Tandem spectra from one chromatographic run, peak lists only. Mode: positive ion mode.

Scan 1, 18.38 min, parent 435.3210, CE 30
msms <- data.frame(mz = c(52.3478, 63.4835, 89.7416, 90.4986, 104.7111, 107.4036, 153.7384, 323.5905, 330.6404, 410.9213, 432.0602),
  intensity = c(670, 712, 831, 727, 825, 784, 833, 978, 868, 999, 996))

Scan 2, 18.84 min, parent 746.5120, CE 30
msms <- data.frame(mz = c(86.0962, 124.9994, 184.0729, 185.0766, 186.0773, 385.2723),
  intensity = c(99, 42, 999, 262, 126, 48))

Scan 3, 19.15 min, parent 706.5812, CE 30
msms <- data.frame(mz = c(86.0962, 184.0729, 185.0768, 186.0776),
  intensity = c(72, 999, 46, 41))

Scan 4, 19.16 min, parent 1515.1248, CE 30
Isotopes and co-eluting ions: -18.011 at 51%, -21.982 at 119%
msms <- data.frame(mz = c(124.9995, 184.0727, 185.0757),
  intensity = c(67, 999, 42))

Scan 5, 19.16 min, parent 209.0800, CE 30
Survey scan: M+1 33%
msms <- data.frame(mz = c(92.0106, 149.0232),
  intensity = c(73, 999))

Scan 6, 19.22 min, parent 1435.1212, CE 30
msms <- data.frame(mz = c(124.9997, 184.0729),
  intensity = c(62, 999))

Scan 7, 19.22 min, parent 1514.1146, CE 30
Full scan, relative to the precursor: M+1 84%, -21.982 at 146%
msms <- data.frame(mz = c(124.9995, 184.0729),
  intensity = c(45, 999))

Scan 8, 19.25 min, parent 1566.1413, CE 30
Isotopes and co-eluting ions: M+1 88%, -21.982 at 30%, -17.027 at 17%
msms <- data.frame(mz = c(184.0732),
  intensity = c(999))

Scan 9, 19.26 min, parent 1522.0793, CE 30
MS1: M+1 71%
msms <- data.frame(mz = c(124.9996, 184.0728),
  intensity = c(60, 999))

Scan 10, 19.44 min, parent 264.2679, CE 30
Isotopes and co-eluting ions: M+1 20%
msms <- data.frame(mz = c(57.7906, 59.3741, 65.2973, 85.5828, 92.7416, 128.6503, 134.7452, 244.0841, 264.2659),
  intensity = c(355, 389, 365, 470, 452, 563, 446, 509, 999))

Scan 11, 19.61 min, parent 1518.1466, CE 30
msms <- data.frame(mz = c(124.9996, 184.0730),
  intensity = c(55, 999))

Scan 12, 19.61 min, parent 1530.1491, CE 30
msms <- data.frame(mz = c(124.9996, 184.0728, 185.0765),
  intensity = c(56, 999, 59))

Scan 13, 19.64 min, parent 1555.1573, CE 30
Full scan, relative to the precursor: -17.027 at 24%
msms <- data.frame(mz = c(124.9992, 184.0727, 185.0764),
  intensity = c(56, 999, 58))

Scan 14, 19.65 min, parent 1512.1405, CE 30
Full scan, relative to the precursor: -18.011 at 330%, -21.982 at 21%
msms <- data.frame(mz = c(124.9995, 184.0728, 185.0768),
  intensity = c(60, 999, 57))

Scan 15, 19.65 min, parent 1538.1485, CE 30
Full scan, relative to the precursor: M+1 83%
msms <- data.frame(mz = c(184.0727),
  intensity = c(999))

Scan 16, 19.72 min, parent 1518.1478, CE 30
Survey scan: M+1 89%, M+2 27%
msms <- data.frame(mz = c(124.9991, 184.0728),
  intensity = c(70, 999))

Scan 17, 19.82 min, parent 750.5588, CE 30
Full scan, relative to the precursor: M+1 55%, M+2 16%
msms <- data.frame(mz = c(88.1118),
  intensity = c(999))

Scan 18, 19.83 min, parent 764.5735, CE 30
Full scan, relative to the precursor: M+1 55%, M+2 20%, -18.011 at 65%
msms <- data.frame(mz = c(60.0809, 102.1275),
  intensity = c(43, 999))

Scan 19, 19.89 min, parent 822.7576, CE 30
msms <- data.frame(mz = c(81.0698, 86.0964, 92.0102, 158.1540, 162.9549, 184.0727, 185.0766, 549.4847, 551.4996),
  intensity = c(43, 115, 106, 42, 51, 999, 69, 243, 107))

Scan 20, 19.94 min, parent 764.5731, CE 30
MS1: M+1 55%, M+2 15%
msms <- data.frame(mz = c(60.0808, 102.1275),
  intensity = c(44, 999))

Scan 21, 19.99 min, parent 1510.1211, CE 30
msms <- data.frame(mz = c(124.9996, 184.0729),
  intensity = c(42, 999))

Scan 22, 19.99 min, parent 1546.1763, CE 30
msms <- data.frame(mz = c(124.9995, 184.0729),
  intensity = c(51, 999))

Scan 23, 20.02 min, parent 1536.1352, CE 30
msms <- data.frame(mz = c(124.9996, 184.0728, 185.0757),
  intensity = c(72, 999, 58))

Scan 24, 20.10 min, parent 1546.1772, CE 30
msms <- data.frame(mz = c(124.9995, 184.0729),
  intensity = c(55, 999))

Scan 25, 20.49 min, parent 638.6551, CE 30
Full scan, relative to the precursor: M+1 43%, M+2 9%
msms <- data.frame(mz = c(60.0809, 102.1275),
  intensity = c(45, 999))

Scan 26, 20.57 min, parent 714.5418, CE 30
msms <- data.frame(mz = c(69.0697, 74.0963, 81.0698, 83.0858, 88.8944, 92.0066, 92.0130, 95.0856, 109.1010, 337.2744, 351.2878, 355.1792, 364.2588),
  intensity = c(307, 350, 451, 250, 285, 598, 378, 630, 425, 999, 822, 307, 422))

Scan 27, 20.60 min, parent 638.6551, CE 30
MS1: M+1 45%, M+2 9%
msms <- data.frame(mz = c(102.1275),
  intensity = c(999))

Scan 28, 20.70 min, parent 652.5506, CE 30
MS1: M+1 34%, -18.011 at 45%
msms <- data.frame(mz = c(67.0503, 88.1120, 92.0078, 99.8599, 102.1276, 105.0672, 114.0824, 119.1150, 143.8755, 160.8012, 242.8879, 441.0129),
  intensity = c(277, 999, 437, 318, 742, 386, 334, 309, 422, 326, 416, 406))

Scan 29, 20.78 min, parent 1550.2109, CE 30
msms <- data.frame(mz = c(184.0732),
  intensity = c(999))

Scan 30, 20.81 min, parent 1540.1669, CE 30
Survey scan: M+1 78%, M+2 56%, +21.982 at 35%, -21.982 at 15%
msms <- data.frame(mz = c(124.9996, 184.0728, 788.6065),
  intensity = c(43, 999, 43))

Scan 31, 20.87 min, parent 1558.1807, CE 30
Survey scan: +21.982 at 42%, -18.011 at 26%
msms <- data.frame(mz = c(184.0733, 185.0755, 788.6054, 819.3351, 1066.8369),
  intensity = c(999, 68, 58, 42, 44))

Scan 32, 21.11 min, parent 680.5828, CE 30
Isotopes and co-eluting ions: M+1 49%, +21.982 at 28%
msms <- data.frame(mz = c(59.9395, 60.0808, 74.0159, 88.1121, 92.0103, 103.1024, 120.9421, 145.9839, 175.0677, 230.9970, 272.0821, 312.8808, 319.2915, 418.1002),
  intensity = c(260, 644, 288, 894, 999, 283, 312, 335, 292, 303, 349, 307, 347, 310))

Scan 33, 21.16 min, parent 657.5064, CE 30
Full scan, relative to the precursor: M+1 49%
msms <- data.frame(mz = c(71.0854, 92.0111, 102.1271, 174.0227, 381.2943, 657.4995),
  intensity = c(246, 396, 259, 244, 286, 999))

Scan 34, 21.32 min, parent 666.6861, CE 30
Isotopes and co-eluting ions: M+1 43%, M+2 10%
msms <- data.frame(mz = c(102.1275),
  intensity = c(999))

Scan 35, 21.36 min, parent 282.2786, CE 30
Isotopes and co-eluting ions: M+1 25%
msms <- data.frame(mz = c(55.0354, 92.0111, 282.2766),
  intensity = c(74, 414, 999))

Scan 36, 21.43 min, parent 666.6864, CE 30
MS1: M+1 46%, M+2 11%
msms <- data.frame(mz = c(60.0809, 102.1275),
  intensity = c(40, 999))

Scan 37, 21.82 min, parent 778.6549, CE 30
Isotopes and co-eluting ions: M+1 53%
msms <- data.frame(mz = c(67.0541, 81.0698, 92.0098, 95.0856, 109.0999, 121.1011, 135.1172, 230.2926, 311.2566, 327.8866, 354.9120, 363.8914, 418.6847, 444.4146, 461.3851, 467.3453, 547.4672),
  intensity = c(461, 392, 645, 470, 389, 356, 395, 355, 903, 333, 353, 352, 325, 319, 324, 336, 999))

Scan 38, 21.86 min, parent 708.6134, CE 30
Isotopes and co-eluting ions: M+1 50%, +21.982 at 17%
msms <- data.frame(mz = c(53.9711, 57.9943, 57.9999, 60.0808, 88.1120, 92.0080, 175.0192, 319.3727, 602.4831, 618.6352),
  intensity = c(326, 294, 291, 676, 999, 817, 363, 392, 565, 447))

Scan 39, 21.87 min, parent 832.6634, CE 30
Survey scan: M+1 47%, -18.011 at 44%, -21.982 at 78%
msms <- data.frame(mz = c(78.0214, 81.0698, 92.0082, 95.0849, 135.1173, 161.1674, 657.5803, 832.6635),
  intensity = c(65, 83, 121, 76, 102, 79, 97, 999))

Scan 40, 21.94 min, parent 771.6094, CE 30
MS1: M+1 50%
msms <- data.frame(mz = c(85.1007, 86.1173, 87.8796, 92.0099, 97.1009, 109.1009, 150.0707, 195.0989, 217.1336, 296.8595, 347.0677, 489.3586, 771.6139),
  intensity = c(167, 183, 164, 452, 169, 239, 210, 252, 165, 191, 163, 210, 999))

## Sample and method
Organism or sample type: Mus musculus
Mass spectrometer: Thermo Q Exactive Orbitrap
Preparation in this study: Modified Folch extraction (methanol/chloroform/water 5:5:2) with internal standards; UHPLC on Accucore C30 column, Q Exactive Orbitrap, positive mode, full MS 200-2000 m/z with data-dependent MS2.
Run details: material: differentiated adipocytes (cultured cells); dose: 100 uM; treatment: even-chain fatty acid mix (FA 16:0, FA 16:1(9Z)); genotype: wild type; time: 96 h; strain: 3T3-L1
Data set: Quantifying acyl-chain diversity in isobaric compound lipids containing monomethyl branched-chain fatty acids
